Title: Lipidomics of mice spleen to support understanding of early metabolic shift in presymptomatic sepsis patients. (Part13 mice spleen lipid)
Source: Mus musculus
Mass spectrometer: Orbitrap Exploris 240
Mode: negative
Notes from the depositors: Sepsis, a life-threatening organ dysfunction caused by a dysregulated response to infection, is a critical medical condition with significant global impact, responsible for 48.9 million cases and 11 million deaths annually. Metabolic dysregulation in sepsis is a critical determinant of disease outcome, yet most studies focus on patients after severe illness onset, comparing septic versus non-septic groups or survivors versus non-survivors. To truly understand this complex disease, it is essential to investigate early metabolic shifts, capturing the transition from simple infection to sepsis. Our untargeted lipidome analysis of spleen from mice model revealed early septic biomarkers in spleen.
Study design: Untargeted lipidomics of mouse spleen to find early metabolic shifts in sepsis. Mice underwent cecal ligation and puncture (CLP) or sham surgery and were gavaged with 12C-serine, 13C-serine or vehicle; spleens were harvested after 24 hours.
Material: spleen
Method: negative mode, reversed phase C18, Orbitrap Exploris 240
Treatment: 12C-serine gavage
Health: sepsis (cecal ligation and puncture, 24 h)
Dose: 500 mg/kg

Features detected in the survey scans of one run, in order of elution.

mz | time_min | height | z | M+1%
818.547 | 7.86 | 2.6e5 | - | -
863.163 | 7.88 | 1.3e6 | - | -
864.164 | 7.88 | 1.2e6 | 1 | 79
815.176 | 7.88 | 8.7e5 | 1 | 75
898.184 | 7.88 | 7.8e5 | 1 | 50
923.077 | 7.88 | 7.7e5 | - | -
940.161 | 7.88 | 7.3e5 | - | -
819.156 | 7.88 | 6.8e5 | 1 | 55
896.188 | 7.88 | 6.5e5 | - | -
1038.076 | 7.88 | 6.0e5 | 1 | 74
897.189 | 7.88 | 5.9e5 | - | -
1028.048 | 7.88 | 4.8e5 | 1 | 80
814.539 | 7.88 | 4.4e5 | 1 | 73
221.025 | 7.88 | 4.3e5 | - | -
942.159 | 7.88 | 3.4e5 | 1 | 56
1031.046 | 7.88 | 3.1e5 | 1 | 77
790.144 | 7.88 | 3.0e5 | - | -
817.157 | 7.89 | 1.1e6 | - | -
1011.133 | 7.89 | 5.2e5 | - | -
935.105 | 7.89 | 4.5e5 | - | -
958.532 | 7.89 | 3.9e5 | - | -
235.926 | 7.89 | 2.8e5 | - | -
892.171 | 7.89 | 2.7e5 | - | -
874.482 | 7.89 | 2.7e5 | 1 | 49
256.955 | 7.90 | 5.2e5 | - | -
206.973 | 7.91 | 2.7e6 | - | -
868.465 | 7.91 | 7.7e5 | 1 | 50
897.565 | 7.91 | 3.4e5 | 1 | 33
493.242 | 7.91 | 3.0e5 | 1 | 30
806.495 | 7.92 | 1.2e6 | 1 | 46
936.453 | 7.92 | 4.1e5 | 1 | 49
764.545 | 7.93 | 6.1e5 | - | -
1050.151 | 7.95 | 2.6e6 | 1 | 95
1101.133 | 7.95 | 3.6e5 | 1 | 89
1100.132 | 7.95 | 3.1e5 | - | -
1056.041 | 7.98 | 4.4e5 | - | -
1027.192 | 7.98 | 3.3e5 | - | -
1043.178 | 7.99 | 7.3e5 | 1 | 83
1064.227 | 7.99 | 7.1e5 | 1 | 81
877.122 | 7.99 | 6.7e5 | 1 | 86
898.151 | 7.99 | 4.3e5 | - | -
999.125 | 7.99 | 4.3e5 | - | -
969.168 | 7.99 | 4.2e5 | - | -
1055.040 | 7.99 | 3.2e5 | - | -
1145.097 | 8.00 | 4.1e5 | - | -
1020.222 | 8.02 | 2.2e6 | - | -
655.159 | 8.02 | 6.9e5 | - | -
315.057 | 8.02 | 4.6e5 | - | -
837.584 | 8.02 | 4.6e5 | - | -
1074.178 | 8.02 | 4.1e5 | - | -
238.561 | 8.02 | 3.0e5 | - | -
998.124 | 8.03 | 7.4e5 | - | -
1068.067 | 8.03 | 7.2e5 | 1 | 97
960.227 | 8.03 | 5.7e5 | - | -
1027.156 | 8.03 | 5.3e5 | - | -
297.036 | 8.03 | 4.1e5 | - | -
880.127 | 8.03 | 3.7e5 | - | -
732.175 | 8.03 | 2.9e5 | - | -
953.331 | 8.04 | 1.5e6 | - | -
976.233 | 8.04 | 1.4e6 | - | -
1071.178 | 8.04 | 6.6e5 | 1 | 83
787.165 | 8.04 | 6.0e5 | - | -
1046.173 | 8.04 | 5.2e5 | - | -
1013.232 | 8.04 | 4.2e5 | - | -
298.046 | 8.05 | 2.8e6 | - | -
952.133 | 8.05 | 2.1e6 | - | -
203.087 | 8.05 | 2.1e6 | - | -
729.177 | 8.05 | 1.3e6 | 1 | 58
237.813 | 8.05 | 6.0e5 | - | -
1063.227 | 8.05 | 5.9e5 | - | -
1005.150 | 8.05 | 5.2e5 | - | -
931.226 | 8.05 | 4.5e5 | 1 | 80
237.805 | 8.05 | 4.2e5 | - | -
1066.216 | 8.05 | 4.1e5 | - | -
970.165 | 8.05 | 3.9e5 | - | -
242.943 | 8.05 | 3.6e5 | - | -
741.160 | 8.06 | 2.3e6 | - | -
1019.221 | 8.06 | 2.3e6 | - | -
580.071 | 8.06 | 2.1e6 | 1 | 52
956.122 | 8.06 | 1.7e6 | 1 | 48
304.914 | 8.06 | 1.1e6 | - | -
1036.088 | 8.06 | 1.0e6 | 1 | 44
317.072 | 8.06 | 9.6e5 | - | -
986.212 | 8.06 | 9.1e5 | 1 | 93
836.581 | 8.06 | 8.8e5 | - | -
832.511 | 8.06 | 8.3e5 | 1 | 41
203.074 | 8.06 | 8.1e5 | - | -
995.123 | 8.06 | 7.7e5 | 1 | 74
1006.153 | 8.06 | 6.6e5 | - | -
238.312 | 8.06 | 6.5e5 | - | -
238.063 | 8.06 | 5.6e5 | - | -
238.305 | 8.06 | 4.2e5 | - | -
1012.233 | 8.06 | 4.1e5 | - | -
1034.154 | 8.06 | 3.8e5 | - | -
656.159 | 8.06 | 3.4e5 | - | -
759.172 | 8.06 | 3.3e5 | - | -
669.118 | 8.07 | 2.6e6 | - | -
299.043 | 8.07 | 2.2e6 | - | -
670.119 | 8.07 | 2.0e6 | 1 | 54
742.160 | 8.07 | 1.8e6 | - | -
938.182 | 8.07 | 8.9e5 | - | -
985.212 | 8.07 | 8.4e5 | - | -
1090.105 | 8.07 | 7.7e5 | 1 | 102
1066.068 | 8.07 | 5.4e5 | 1 | 85
1086.126 | 8.07 | 4.3e5 | - | -
1071.064 | 8.07 | 3.8e5 | - | -
1026.197 | 8.08 | 1.0e6 | - | -
1073.179 | 8.08 | 4.8e5 | - | -
227.493 | 8.08 | 4.0e5 | - | -
937.181 | 8.09 | 8.1e5 | - | -
201.071 | 8.09 | 4.6e5 | - | -
1035.090 | 8.10 | 1.5e6 | - | -
894.482 | 8.11 | 6.2e5 | - | -
790.538 | 8.11 | 5.6e5 | - | -
713.145 | 8.12 | 4.2e5 | - | -
751.132 | 8.13 | 5.5e5 | - | -
714.147 | 8.13 | 3.6e5 | - | -
671.098 | 8.15 | 1.9e6 | 1 | 51
744.209 | 8.15 | 1.4e6 | 1 | 64
655.088 | 8.15 | 1.2e6 | 1 | 37
766.529 | 8.15 | 1.1e6 | - | -
859.184 | 8.15 | 9.9e5 | - | -
887.564 | 8.15 | 7.5e5 | 1 | 71
927.563 | 8.15 | 3.6e5 | - | -
653.087 | 8.16 | 1.9e6 | - | -
865.592 | 8.16 | 6.2e5 | - | -
862.184 | 8.16 | 6.1e5 | - | -
595.123 | 8.16 | 4.9e5 | - | -
744.026 | 8.16 | 4.6e5 | - | -
811.128 | 8.17 | 9.7e5 | 1 | 79
787.577 | 8.17 | 2.8e5 | - | -
750.133 | 8.18 | 1.5e6 | - | -
654.087 | 8.18 | 1.3e6 | - | -
983.090 | 8.18 | 3.1e5 | - | -
861.182 | 8.19 | 8.3e5 | - | -
892.172 | 8.19 | 6.2e5 | - | -
862.597 | 8.20 | 1.1e6 | 1 | 46
854.591 | 8.20 | 1.0e6 | - | -
960.050 | 8.20 | 6.8e5 | 1 | 73
921.084 | 8.20 | 4.2e5 | - | -
930.113 | 8.20 | 3.9e5 | - | -
863.182 | 8.20 | 3.3e5 | - | -
796.598 | 8.21 | 4.6e5 | - | -
920.082 | 8.21 | 3.7e5 | - | -
959.054 | 8.21 | 3.3e5 | - | -
984.088 | 8.21 | 3.0e5 | - | -
860.184 | 8.22 | 5.8e5 | - | -
1058.043 | 8.22 | 4.1e5 | - | -
982.089 | 8.22 | 2.9e5 | - | -
855.595 | 8.23 | 5.6e5 | - | -
1055.042 | 8.23 | 5.6e5 | - | -
1145.093 | 8.23 | 4.6e5 | - | -
970.083 | 8.23 | 4.4e5 | 1 | 45
571.085 | 8.23 | 4.3e5 | - | -
782.494 | 8.23 | 3.8e5 | - | -
525.079 | 8.23 | 3.3e5 | - | -
1146.095 | 8.24 | 5.4e5 | 1 | 89
791.545 | 8.24 | 2.9e5 | - | -
879.194 | 8.25 | 2.6e6 | 1 | 72
876.156 | 8.25 | 7.6e5 | - | -
1164.107 | 8.25 | 3.8e5 | 1 | 67
810.566 | 8.27 | 1.1e6 | 1 | 56
1056.044 | 8.27 | 4.3e5 | 1 | 101
1101.050 | 8.27 | 4.1e5 | 1 | 92
844.471 | 8.27 | 3.2e5 | - | -
1163.105 | 8.27 | 3.0e5 | - | -
1101.133 | 8.28 | 2.7e5 | 1 | 69
1132.133 | 8.29 | 6.0e5 | 1 | 90
1131.133 | 8.30 | 5.1e5 | - | -
814.500 | 8.31 | 1.5e6 | 1 | 47
595.099 | 8.31 | 1.3e6 | 1 | 57
757.191 | 8.31 | 9.4e5 | 1 | 67
445.084 | 8.31 | 8.4e5 | 1 | 39
877.119 | 8.31 | 7.7e5 | 1 | 86
821.189 | 8.31 | 6.9e5 | 1 | 72
944.457 | 8.31 | 5.2e5 | 1 | 56
882.487 | 8.31 | 3.8e5 | 1 | 51
1090.113 | 8.31 | 3.7e5 | 1 | 86
1046.114 | 8.31 | 3.5e5 | - | -
829.193 | 8.31 | 3.4e5 | 1 | 71
892.085 | 8.32 | 1.4e6 | 1 | 74
902.113 | 8.32 | 1.3e6 | 1 | 60
1085.128 | 8.32 | 1.1e6 | 1 | 100
793.170 | 8.32 | 1.1e6 | 1 | 81
820.189 | 8.32 | 7.8e5 | - | -
967.174 | 8.32 | 5.9e5 | 1 | 85
876.469 | 8.33 | 8.2e5 | 1 | 48
1054.153 | 8.33 | 4.7e5 | 1 | 60
937.181 | 8.34 | 1.7e6 | 1 | 81
894.084 | 8.35 | 1.1e6 | 1 | 59
884.053 | 8.35 | 4.5e5 | 1 | 65
1005.165 | 8.35 | 4.3e5 | 1 | 80
803.105 | 8.36 | 7.0e5 | 1 | 71
882.056 | 8.36 | 3.6e5 | 1 | 75
1019.222 | 8.36 | 2.6e5 | 1 | 90
929.132 | 8.39 | 9.2e5 | 1 | 90
992.072 | 8.39 | 9.0e5 | - | -
994.071 | 8.39 | 6.8e5 | 1 | 60
963.124 | 8.39 | 5.4e5 | 1 | 80
956.151 | 8.39 | 3.1e5 | 1 | 90
931.133 | 8.40 | 1.1e6 | - | -
1007.149 | 8.40 | 9.9e5 | 1 | 84
982.043 | 8.41 | 5.6e5 | 1 | 88
984.042 | 8.42 | 6.5e5 | 1 | 67
730.107 | 8.42 | 2.7e5 | 1 | 43
817.157 | 8.43 | 1.6e6 | 1 | 80
727.108 | 8.43 | 8.6e5 | 1 | 75
993.072 | 8.43 | 7.2e5 | - | -
934.128 | 8.43 | 4.5e5 | - | -
952.051 | 8.43 | 3.5e5 | 1 | 81
803.196 | 8.45 | 6.4e5 | 1 | 78
729.107 | 8.46 | 5.2e5 | - | -
776.521 | 8.46 | 3.1e5 | 1 | 45
812.544 | 8.47 | 1.3e6 | 1 | 52
741.527 | 8.47 | 1.2e6 | - | -
790.537 | 8.47 | 6.0e5 | 1 | 52
840.574 | 8.47 | 3.2e5 | 1 | 48
836.540 | 8.49 | 3.5e5 | 1 | 49
853.134 | 8.49 | 2.9e5 | - | -
740.523 | 8.50 | 2.6e6 | - | -
242.943 | 8.50 | 3.7e5 | - | -
742.530 | 8.50 | 3.0e5 | - | -
953.122 | 8.52 | 2.1e6 | 1 | 89
1052.041 | 8.52 | 3.8e5 | 1 | 79
981.117 | 8.52 | 2.8e5 | 1 | 74
935.115 | 8.53 | 5.2e5 | 1 | 81
879.199 | 8.53 | 3.1e5 | - | -
1042.015 | 8.53 | 2.9e5 | 1 | 98
855.132 | 8.53 | 2.7e5 | - | -
1107.980 | 8.54 | 9.9e5 | 1 | 72
863.162 | 8.54 | 9.3e5 | 1 | 75
1097.086 | 8.54 | 9.3e5 | 1 | 93
1116.011 | 8.54 | 5.3e5 | 1 | 94
762.565 | 8.54 | 4.5e5 | 1 | 45
1044.011 | 8.54 | 3.7e5 | - | -
1026.164 | 8.54 | 3.3e5 | - | -
1105.982 | 8.55 | 7.0e5 | 1 | 96
1118.009 | 8.55 | 6.5e5 | 1 | 65
1027.160 | 8.55 | 3.4e5 | 1 | 64
863.073 | 8.55 | 2.8e5 | - | -
840.515 | 8.56 | 3.5e5 | - | -
249.978 | 8.62 | 7.3e5 | - | -
215.868 | 8.62 | 5.2e5 | - | -
225.897 | 8.62 | 5.1e5 | - | -
205.840 | 8.62 | 4.5e5 | - | -
239.949 | 8.62 | 4.4e5 | - | -
207.837 | 8.62 | 4.2e5 | - | -
217.865 | 8.62 | 3.5e5 | - | -
229.920 | 8.62 | 3.3e5 | - | -
1045.010 | 8.62 | 2.7e5 | - | -
1023.091 | 8.66 | 3.7e5 | 1 | 89
1097.954 | 8.67 | 2.9e5 | - | -
880.567 | 8.69 | 2.7e5 | 1 | 60
521.082 | 8.70 | 4.5e5 | 1 | 43
937.182 | 8.70 | 3.7e5 | 1 | 91
1007.146 | 8.72 | 7.6e5 | 1 | 90
748.528 | 8.72 | 7.2e5 | 1 | 54
1018.038 | 8.72 | 5.3e5 | 1 | 65
970.081 | 8.72 | 5.0e5 | 1 | 62
1016.038 | 8.72 | 3.7e5 | 1 | 81
958.058 | 8.72 | 3.2e5 | 1 | 62
947.181 | 8.73 | 1.4e6 | - | -
833.189 | 8.73 | 1.0e6 | 1 | 72
949.180 | 8.73 | 9.6e5 | 1 | 56
567.088 | 8.73 | 6.6e5 | 1 | 50
801.126 | 8.73 | 5.6e5 | 1 | 73
1146.136 | 8.73 | 3.0e5 | 1 | 82
898.184 | 8.73 | 2.7e5 | 1 | 58
1051.151 | 8.75 | 1.1e6 | 1 | 89
1026.071 | 8.75 | 9.5e5 | 1 | 89
1037.096 | 8.75 | 7.1e5 | 1 | 81
235.926 | 8.75 | 6.4e5 | - | -
968.085 | 8.75 | 5.7e5 | 1 | 77
932.102 | 8.75 | 5.7e5 | 1 | 70
978.112 | 8.75 | 5.0e5 | 1 | 74
352.853 | 8.75 | 4.4e5 | - | -
1054.155 | 8.75 | 3.7e5 | 1 | 47
239.949 | 8.75 | 3.1e5 | - | -
231.932 | 8.75 | 2.7e5 | - | -
862.092 | 8.75 | 2.6e5 | - | -
922.076 | 8.76 | 2.8e5 | 1 | 87
948.182 | 8.77 | 1.1e6 | - | -
869.165 | 8.78 | 7.9e5 | 1 | 80
896.188 | 8.78 | 4.0e5 | 1 | 82
879.194 | 8.79 | 5.3e5 | 1 | 81
709.551 | 8.80 | 2.9e5 | 1 | 35
892.176 | 8.83 | 3.9e5 | - | -
816.576 | 8.83 | 2.7e5 | 1 | 47
891.176 | 8.84 | 4.1e5 | - | -
778.560 | 8.84 | 3.9e5 | - | -
766.537 | 8.84 | 3.3e5 | 1 | 44
764.523 | 8.85 | 6.9e5 | - | -
913.581 | 8.86 | 4.1e5 | 1 | 54
740.523 | 8.88 | 8.7e5 | 1 | 45
906.584 | 8.88 | 4.2e5 | 1 | 53
1259.996 | 8.88 | 3.5e5 | 1 | 53
765.526 | 8.89 | 3.4e5 | - | -
219.845 | 8.90 | 6.9e5 | - | -
221.842 | 8.91 | 4.5e5 | - | -
774.544 | 8.91 | 3.3e5 | - | -
931.130 | 8.92 | 6.1e5 | 1 | 60
1257.997 | 8.92 | 4.5e5 | 1 | 88
1255.998 | 8.92 | 2.6e5 | 1 | 112
803.105 | 8.93 | 1.3e6 | 1 | 78
929.132 | 8.93 | 5.5e5 | 1 | 86
1247.103 | 8.93 | 5.0e5 | 1 | 101
1266.028 | 8.93 | 3.9e5 | 1 | 107
1123.103 | 8.93 | 3.5e5 | - | -
893.154 | 8.95 | 2.4e6 | 1 | 82
1148.124 | 8.95 | 4.2e5 | 1 | 99
967.178 | 8.95 | 3.8e5 | - | -
1103.139 | 8.95 | 2.9e5 | 1 | 84
502.138 | 8.95 | 2.6e5 | - | -
1013.088 | 8.96 | 1.4e6 | 1 | 100
995.077 | 8.96 | 1.2e6 | - | -
1131.133 | 8.96 | 1.1e6 | 1 | 104
1199.120 | 8.96 | 3.9e5 | 1 | 106
969.172 | 8.96 | 3.1e5 | - | -
1124.103 | 8.97 | 2.7e5 | - | -
790.500 | 8.98 | 1.9e6 | - | -
982.428 | 8.98 | 2.7e5 | 1 | 66
988.444 | 8.98 | 2.7e5 | 1 | 53
852.470 | 8.99 | 1.3e6 | 1 | 49
920.457 | 8.99 | 6.2e5 | 1 | 57
858.486 | 8.99 | 5.6e5 | 1 | 46
780.470 | 8.99 | 3.4e5 | 1 | 48
1446.033 | 9.00 | 4.3e5 | 1 | 92
820.479 | 9.00 | 3.5e5 | 1 | 41
854.591 | 9.01 | 1.8e6 | 1 | 56
791.503 | 9.01 | 1.0e6 | 1 | 23
1041.078 | 9.01 | 2.8e5 | 1 | 62
775.596 | 9.04 | 2.2e6 | 1 | 52
970.203 | 9.04 | 2.0e6 | 1 | 93
996.084 | 9.04 | 1.4e6 | 1 | 83
1006.124 | 9.05 | 2.8e6 | 1 | 81
788.581 | 9.05 | 9.8e5 | 1 | 47
864.163 | 9.05 | 7.4e5 | - | -
865.162 | 9.05 | 7.3e5 | 1 | 48
823.153 | 9.05 | 6.9e5 | 1 | 36
933.204 | 9.05 | 6.0e5 | 1 | 79
766.539 | 9.05 | 4.0e5 | - | -
913.203 | 9.05 | 2.8e5 | 1 | 41
461.116 | 9.07 | 1.2e6 | 1 | 44
977.172 | 9.07 | 9.9e5 | 1 | 92
966.190 | 9.07 | 2.8e5 | - | -
943.184 | 9.08 | 2.5e6 | 1 | 89
878.591 | 9.08 | 1.8e6 | 1 | 47
202.079 | 9.08 | 1.3e6 | 1 | 12
655.068 | 9.08 | 7.1e5 | 1 | 55
745.119 | 9.08 | 6.3e5 | 1 | 69
507.121 | 9.08 | 5.5e5 | 1 | 44
203.087 | 9.08 | 3.9e5 | - | -
863.162 | 9.09 | 9.3e5 | - | -
935.202 | 9.09 | 5.7e5 | 1 | 67
889.197 | 9.10 | 1.5e6 | 1 | 86
752.522 | 9.10 | 5.4e5 | 1 | 58
981.116 | 9.11 | 6.7e5 | 1 | 91
595.098 | 9.11 | 4.1e5 | 1 | 61
657.067 | 9.11 | 3.2e5 | - | -
667.141 | 9.12 | 1.0e6 | 1 | 57
935.112 | 9.12 | 4.9e5 | 1 | 82
878.486 | 9.12 | 4.0e5 | 1 | 51
862.520 | 9.13 | 3.2e5 | - | -
1102.250 | 9.13 | 3.2e5 | 1 | 103
1101.250 | 9.13 | 2.8e5 | - | -
816.516 | 9.14 | 6.3e5 | - | -
1043.177 | 9.14 | 5.1e5 | - | -
977.507 | 9.14 | 3.5e5 | - | -
801.126 | 9.15 | 1.3e6 | 1 | 80
914.534 | 9.15 | 5.6e5 | - | -
1045.174 | 9.15 | 5.3e5 | 1 | 61
846.547 | 9.16 | 2.6e6 | 1 | 47
908.517 | 9.16 | 1.4e6 | 1 | 46
1071.167 | 9.16 | 1.3e6 | 1 | 97
830.522 | 9.16 | 4.3e5 | - | -
795.550 | 9.16 | 3.8e5 | - | -
768.532 | 9.17 | 8.8e5 | 1 | 50
976.505 | 9.17 | 6.0e5 | - | -
1482.091 | 9.17 | 4.0e5 | 1 | 87
969.486 | 9.17 | 2.8e5 | 1 | 53
817.519 | 9.17 | 2.7e5 | - | -
1044.176 | 9.19 | 4.9e5 | - | -
781.569 | 9.20 | 9.7e5 | - | -
836.518 | 9.20 | 3.2e5 | 1 | 47
915.538 | 9.20 | 2.7e5 | - | -
221.025 | 9.22 | 6.6e5 | - | -
1038.476 | 9.22 | 3.0e5 | - | -
371.066 | 9.23 | 3.0e5 | 1 | 30
838.559 | 9.25 | 1.5e6 | 1 | 52
814.596 | 9.25 | 5.2e5 | 1 | 58
256.955 | 9.27 | 6.7e5 | - | -
921.150 | 9.27 | 3.5e5 | 1 | 82
1038.122 | 9.27 | 2.9e5 | 1 | 91
493.242 | 9.28 | 4.5e5 | - | -
299.002 | 9.28 | 3.7e5 | - | -
210.950 | 9.30 | 7.8e5 | - | -
215.868 | 9.31 | 3.4e5 | - | -
205.840 | 9.31 | 2.8e5 | - | -
219.845 | 9.32 | 5.4e5 | - | -
1043.119 | 9.32 | 3.3e5 | - | -
